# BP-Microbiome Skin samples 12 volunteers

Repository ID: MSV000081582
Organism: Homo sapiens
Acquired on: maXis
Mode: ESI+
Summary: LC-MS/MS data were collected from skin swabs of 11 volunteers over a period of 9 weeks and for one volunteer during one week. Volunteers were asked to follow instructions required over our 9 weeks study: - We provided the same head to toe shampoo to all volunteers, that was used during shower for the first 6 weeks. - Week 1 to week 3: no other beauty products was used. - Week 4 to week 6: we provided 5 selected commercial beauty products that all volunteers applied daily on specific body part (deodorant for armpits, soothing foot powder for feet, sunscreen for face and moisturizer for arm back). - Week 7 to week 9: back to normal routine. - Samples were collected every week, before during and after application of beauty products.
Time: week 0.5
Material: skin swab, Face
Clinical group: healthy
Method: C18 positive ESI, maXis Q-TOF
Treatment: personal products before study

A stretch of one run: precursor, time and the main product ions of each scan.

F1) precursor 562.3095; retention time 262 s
[102.0713, 999]; [201.0513, 974]; [391.1738, 948]; [481.7870, 885]; [560.3112, 885]; [420.9691, 873]; [352.2207, 860]; [149.0959, 847]; [357.1852, 835]; [350.2423, 784]; [454.1808, 784]; [127.0863, 771]; [519.0104, 759]; [527.2127, 746]

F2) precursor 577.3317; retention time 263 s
[133.0870, 999]; [577.3340, 853]; [559.3050, 804]; [139.0492, 577]; [102.0652, 544]; [559.3990, 544]; [453.3293, 520]; [245.1353, 503]; [137.1336, 495]; [166.0845, 487]; [215.0333, 487]; [384.2102, 487]; [515.1090, 487]; [421.8258, 471]

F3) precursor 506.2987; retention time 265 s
[245.1373, 999]; [365.1905, 613]; [425.1435, 531]; [469.2501, 474]; [246.1416, 436]; [356.2500, 430]; [471.1856, 411]; [265.1328, 360]; [140.0708, 348]; [189.1104, 348]; [253.1079, 348]; [259.1495, 348]; [251.0658, 341]; [455.3334, 341]

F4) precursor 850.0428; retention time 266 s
[807.9961, 999]; [528.8524, 723]; [220.1445, 537]; [636.8714, 529]; [505.1862, 515]; [376.1789, 492]; [199.1278, 477]; [133.0830, 470]; [289.0728, 462]; [168.1095, 455]; [643.0621, 447]; [412.1887, 440]; [635.3572, 440]; [143.1010, 432]

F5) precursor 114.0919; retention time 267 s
[114.0930, 999]; [113.0655, 231]; [114.3077, 166]; [114.2205, 102]

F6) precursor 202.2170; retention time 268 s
[202.2173, 999]; [184.9916, 156]; [172.0972, 154]; [177.9753, 126]; [169.1241, 103]; [184.2110, 98]; [162.9992, 71]; [186.8864, 34]

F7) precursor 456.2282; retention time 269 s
[456.2245, 999]; [123.0447, 184]; [393.2172, 175]; [360.2237, 165]; [152.0745, 156]; [205.1138, 151]; [405.2242, 149]; [422.2672, 149]; [377.8582, 137]; [439.2320, 133]; [439.2612, 133]; [188.0296, 130]; [283.2888, 130]; [363.2446, 126]

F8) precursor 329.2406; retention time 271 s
[211.1345, 999]; [295.2314, 941]; [149.0620, 912]; [141.0561, 898]; [193.1589, 868]; [187.1447, 854]; [219.1017, 840]; [273.1460, 825]; [295.1719, 782]; [80.9446, 710]; [248.9412, 710]; [207.0744, 680]; [293.0581, 637]; [216.9120, 622]

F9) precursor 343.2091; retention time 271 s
[343.2096, 999]; [76.0383, 405]; [235.1669, 380]; [209.1162, 362]; [155.1073, 349]; [193.1260, 343]; [325.2040, 343]; [143.1058, 331]; [229.1454, 331]; [184.0302, 313]; [341.1317, 313]; [245.1510, 300]; [259.1561, 300]; [327.1745, 300]

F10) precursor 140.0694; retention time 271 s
[140.0654, 999]; [95.0833, 535]; [102.9655, 490]; [120.9784, 375]

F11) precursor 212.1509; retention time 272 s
[195.1228, 999]; [193.1174, 390]; [90.0647, 385]; [82.0231, 353]; [115.9994, 299]; [176.1052, 289]; [154.9687, 272]; [176.0313, 267]; [102.0272, 251]; [193.1368, 224]; [183.0607, 208]; [149.0583, 203]; [79.0527, 123]

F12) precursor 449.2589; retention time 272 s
[243.1196, 999]; [416.9327, 928]; [133.0642, 913]; [134.0711, 899]; [413.1824, 899]; [397.2325, 814]; [447.2341, 799]; [217.1024, 771]; [387.0525, 771]; [389.1752, 771]; [270.2035, 742]; [205.0939, 728]; [433.2365, 728]; [223.0773, 714]

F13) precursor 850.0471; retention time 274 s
[807.9999, 999]; [89.0638, 355]; [709.3881, 330]; [493.3313, 324]; [289.9423, 309]; [551.9298, 309]; [834.4634, 304]; [834.7276, 299]; [117.0917, 288]; [207.0687, 288]; [233.0772, 288]; [326.1074, 283]; [703.0328, 283]; [177.1064, 278]

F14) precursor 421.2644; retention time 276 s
[388.2408, 999]; [213.1660, 916]; [171.1034, 809]; [242.0699, 809]; [173.1629, 749]; [143.1058, 737]; [189.1132, 737]; [405.2321, 726]; [293.2180, 690]; [387.2290, 678]; [255.1330, 666]; [321.1756, 642]; [199.1475, 595]; [405.2721, 595]

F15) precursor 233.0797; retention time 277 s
[233.0811, 999]; [217.1018, 530]; [125.0950, 477]; [173.0791, 371]; [101.0575, 354]

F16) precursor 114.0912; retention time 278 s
[114.0914, 999]; [86.9526, 160]

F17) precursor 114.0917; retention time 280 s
[114.0929, 999]; [102.9186, 230]; [108.9582, 222]; [111.0432, 198]

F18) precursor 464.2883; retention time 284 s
[149.0604, 999]; [245.1386, 799]; [341.1015, 758]; [429.2445, 733]; [212.1369, 666]; [191.1472, 558]; [149.0262, 524]; [241.1494, 524]; [149.0813, 516]; [227.1310, 508]; [149.1299, 500]; [433.3605, 483]; [194.0855, 458]; [205.1593, 458]

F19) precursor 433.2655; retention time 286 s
[365.2770, 999]; [366.2818, 620]; [307.2711, 428]; [189.1132, 423]; [143.1033, 330]; [227.1295, 315]; [308.2755, 295]; [205.7947, 285]; [351.1804, 285]; [267.1079, 280]; [335.1802, 266]; [400.2625, 266]; [293.1532, 251]; [263.2104, 241]

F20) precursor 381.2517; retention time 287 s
[261.1039, 999]; [227.1786, 796]; [294.0663, 796]; [199.1111, 771]; [231.1509, 746]; [365.0959, 746]; [347.1946, 733]; [137.1035, 695]; [175.1278, 695]; [364.1944, 657]; [379.2854, 657]; [101.0576, 645]; [127.0729, 594]; [338.1129, 556]

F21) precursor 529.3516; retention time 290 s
[529.3506, 999]; [382.7505, 218]; [239.1436, 189]; [83.0580, 172]; [99.0452, 172]; [133.0831, 169]; [394.2781, 160]; [209.1478, 157]; [121.0724, 155]; [519.0013, 149]; [209.1190, 146]; [229.1754, 143]; [273.1261, 143]; [319.9832, 140]

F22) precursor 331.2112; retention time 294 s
[149.0609, 999]; [295.2299, 503]; [191.8763, 496]; [167.1162, 447]; [315.2712, 440]; [135.0061, 433]; [243.0980, 433]; [182.0642, 426]; [150.0711, 419]; [85.0281, 377]; [261.2212, 370]; [104.9209, 356]; [278.2158, 356]; [314.2097, 335]

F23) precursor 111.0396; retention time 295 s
[97.0258, 999]; [88.0209, 669]; [96.0102, 603]; [99.0121, 578]; [87.0027, 429]; [92.0909, 421]; [79.0139, 157]

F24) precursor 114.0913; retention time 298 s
[114.0896, 999]; [85.9784, 97]

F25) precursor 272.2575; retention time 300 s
[272.2612, 999]; [142.0992, 613]; [75.0620, 495]; [219.1811, 453]; [170.9568, 445]; [157.0843, 420]; [235.1790, 403]; [240.2239, 395]; [213.9126, 369]; [123.0777, 336]; [81.9043, 327]; [255.1918, 311]; [237.2261, 252]; [146.9722, 50]

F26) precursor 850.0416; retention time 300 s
[807.9976, 999]; [675.9691, 908]; [850.0483, 603]; [317.3217, 528]; [260.8710, 512]; [360.9332, 512]; [489.2334, 503]; [421.2016, 495]; [729.4305, 487]; [508.1442, 471]; [809.0031, 471]; [503.2713, 454]; [418.1757, 446]; [401.1446, 429]

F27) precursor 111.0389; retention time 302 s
[96.0082, 999]; [108.0120, 913]; [87.0083, 899]; [97.0297, 856]; [79.0138, 814]; [99.0136, 814]

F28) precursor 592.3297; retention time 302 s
[227.1261, 999]; [557.2982, 415]; [539.2871, 373]; [215.1152, 322]; [263.0849, 322]; [387.2000, 322]; [401.2085, 322]; [280.1656, 313]; [558.3016, 299]; [573.3333, 294]; [249.1075, 285]; [300.0968, 280]; [592.3305, 280]; [383.2122, 275]

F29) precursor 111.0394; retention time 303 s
[88.0233, 999]; [98.5124, 525]; [108.5402, 511]; [99.5147, 339]; [99.0156, 297]; [99.5355, 260]; [107.5229, 251]; [90.5256, 246]

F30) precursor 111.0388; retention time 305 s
[88.0212, 999]; [99.0127, 718]; [86.9997, 371]; [111.0370, 359]; [100.0489, 72]
